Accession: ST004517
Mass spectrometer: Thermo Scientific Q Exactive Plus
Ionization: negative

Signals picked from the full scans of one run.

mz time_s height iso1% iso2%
651.3866 599 9.7e5 36 8
391.1896 599 2.0e5 19 5
412.1803 599 4.0e5 21 4
657.2769 599 3.6e5 34 9
825.4365 599 1.3e5 41 -
971.4867 600 1.1e5 53 21
565.3232 600 1.1e5 24 -
673.3443 600 9.9e4 40 -
493.2553 600 3.8e5 55 -
443.1748 600 1.9e5 25 -
496.2745 600 9.6e4 36 -
411.2392 601 2.4e5 24 -
723.3367 601 2.2e5 35 11
871.4693 602 6.1e5 45 13
485.2160 603 2.8e5 25 9
447.2603 603 1.3e5 23 -
535.3758 603 1.6e5 27 -
625.3228 604 7.4e5 34 8
146.9661 604 6.1e5 - -
795.3891 604 1.3e5 40 -
544.2589 605 6.3e5 30 4
487.2374 605 2.5e5 24 -
527.2475 605 1.2e5 - -
469.2808 605 2.7e5 26 -
869.4894 605 1.3e5 46 -
423.2753 605 1.2e5 23 -
229.0507 606 1.5e5 15 -
429.1953 606 2.0e5 21 -
514.2846 606 9.4e4 22 -
610.3598 608 7.1e5 36 8
915.4978 608 5.0e5 48 16
475.2681 608 1.3e5 24 -
527.2139 608 3.1e5 27 6
146.9661 609 6.2e5 - -
457.2635 609 4.9e5 55 -
515.2505 609 3.0e5 57 -
624.3394 609 2.5e5 29 8
509.2397 609 1.1e5 30 -
839.4405 610 1.1e5 39 -
281.0886 611 3.1e5 6 5
512.2692 611 1.2e5 34 -
913.5190 611 9.7e4 48 -
411.2392 612 4.4e5 22 3
364.1731 612 2.1e5 37 -
509.2695 612 1.2e5 27 -
112.9857 612 1.2e6 - -
345.0620 612 2.4e5 20 -
379.2131 613 2.1e5 22 -
959.5087 613 4.8e5 47 13
839.4567 614 1.1e5 47 -
526.2488 615 6.2e5 30 2
447.2604 615 1.8e5 25 -
525.2347 615 1.1e5 - -
101.9809 616 1.8e5 - -
501.2105 616 1.6e5 26 -
450.2977 617 1.2e5 23 -
464.3019 617 5.7e5 31 6
508.2685 617 1.3e5 - -
505.2658 618 2.3e5 26 4
1003.5361 619 3.7e5 51 16
429.1948 619 3.1e5 24 -
597.2907 619 1.4e5 33 -
463.2107 620 1.0e5 30 -
512.2694 620 1.2e5 36 -
566.2769 621 1.6e5 33 -
583.2678 621 1.1e5 26 16
493.2552 622 9.3e4 53 -
497.2764 622 1.1e5 - -
431.1385 623 2.7e5 18 -
643.3705 623 8.9e4 37 -
480.2970 623 1.6e5 43 12
272.1295 624 9.4e5 17 1
1047.5642 624 3.7e5 48 19
293.1035 624 1.3e5 17 -
129.9758 624 1.1e5 - -
511.2553 624 9.0e4 - -
157.1235 624 1.4e5 10 -
484.2743 625 2.6e5 27 -
693.3529 625 1.5e5 36 10
465.2264 625 1.4e5 23 -
346.2238 625 1.4e5 19 -
485.2219 625 2.0e5 29 -
381.2286 625 1.1e5 22 -
526.2485 626 6.7e5 31 3
178.9780 627 1.1e5 - -
728.3303 627 1.6e5 34 9
214.8803 628 2.7e5 - -
91.0037 628 2.2e5 - -
825.4527 628 1.2e5 51 -
582.2722 628 9.5e5 30 5
1091.5712 628 3.5e5 52 19
97.4395 628 1.4e5 - -
343.2128 628 9.2e4 - -
1029.6170 629 7.7e5 55 28
599.2630 629 2.4e5 27 -
1051.5998 629 2.0e5 55 24
614.2094 629 1.9e5 36 -
1074.6562 629 1.1e5 65 30
128.5727 629 1.1e5 - -
650.2598 629 9.4e4 30 -
